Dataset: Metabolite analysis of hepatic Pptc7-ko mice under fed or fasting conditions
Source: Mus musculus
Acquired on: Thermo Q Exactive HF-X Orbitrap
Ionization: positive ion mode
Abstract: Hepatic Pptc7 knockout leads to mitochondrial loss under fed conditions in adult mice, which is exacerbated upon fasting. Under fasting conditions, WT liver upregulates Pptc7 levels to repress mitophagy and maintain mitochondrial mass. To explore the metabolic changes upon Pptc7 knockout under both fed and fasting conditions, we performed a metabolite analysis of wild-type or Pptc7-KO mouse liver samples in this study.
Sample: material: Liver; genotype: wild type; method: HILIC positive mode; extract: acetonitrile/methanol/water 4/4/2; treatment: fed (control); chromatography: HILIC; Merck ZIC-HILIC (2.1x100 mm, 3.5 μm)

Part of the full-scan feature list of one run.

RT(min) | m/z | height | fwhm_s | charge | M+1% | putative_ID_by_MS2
0.05 | 136.0618 | 1.1e7 | 27 | 1 | 6 | C5H6N5+
0.19 | 114.0665 | 5.1e6 | 28 | - | - |
0.34 | 107.9672 | 3.7e6 | 25 | - | - |
0.36 | 105.0427 | 8.2e6 | 28 | - | - |
0.36 | 104.9927 | 4.1e6 | 28 | - | - |
0.37 | 685.4355 | 4.5e6 | 28 | 1 | 43 |
0.46 | 670.4676 | 4.5e7 | 3 | 1 | 43 |
0.46 | 663.4537 | 4.3e7 | 3 | 1 | 46 |
0.46 | 653.4411 | 2.8e7 | 3 | 1 | 47 |
0.46 | 698.4988 | 2.1e7 | 3 | 1 | 45 |
0.46 | 681.4722 | 1.2e7 | 2 | - | - |
0.46 | 269.2262 | 9.5e6 | 3 | 1 | 22 |
0.46 | 682.5402 | 7.0e6 | 3 | 1 | 49 |
0.46 | 658.5405 | 4.5e6 | 2 | 1 | 40 |
0.46 | 680.4799 | 4.5e6 | 3 | - | - |
0.46 | 872.7691 | 4.2e6 | 4 | 1 | 59 |
0.46 | 337.2733 | 3.7e6 | 2 | - | - |
0.46 | 144.9821 | 3.6e6 | 28 | - | - |
0.46 | 684.5554 | 3.6e6 | 2 | 1 | 38 |
0.47 | 531.2742 | 1.7e7 | 2 | - | - |
0.47 | 637.3051 | 1.1e7 | 2 | - | - |
0.47 | 248.1136 | 1.1e7 | 3 | - | - |
0.47 | 471.1050 | 7.0e6 | 2 | - | - |
0.47 | 654.3318 | 6.2e6 | 2 | - | - |
0.47 | 119.0857 | 4.4e6 | 3 | - | - |
0.47 | 473.1025 | 4.1e6 | 3 | - | - |
0.47 | 430.3798 | 3.9e6 | 2 | - | - |
0.47 | 429.3727 | 3.8e6 | 3 | - | - |
0.47 | 312.3260 | 3.7e6 | 3 | - | - |
0.47 | 371.1010 | 3.4e6 | 2 | - | - |
0.47 | 367.1507 | 7.3e7 | 2 | - | - |
0.47 | 216.1416 | 3.7e7 | 2 | 1 | 12 | C11H22NOS+
0.47 | 232.1187 | 3.4e7 | 2 | - | - |
0.47 | 297.1959 | 2.4e7 | 2 | - | - |
0.47 | 224.0561 | 8.1e6 | 2 | - | - |
0.47 | 451.1942 | 7.4e6 | 2 | - | - |
0.47 | 264.0908 | 7.1e6 | 3 | - | - |
0.47 | 496.4207 | 5.5e6 | 2 | - | - |
0.47 | 148.0248 | 4.5e6 | 2 | - | - |
0.47 | 540.4468 | 3.8e6 | 2 | - | - |
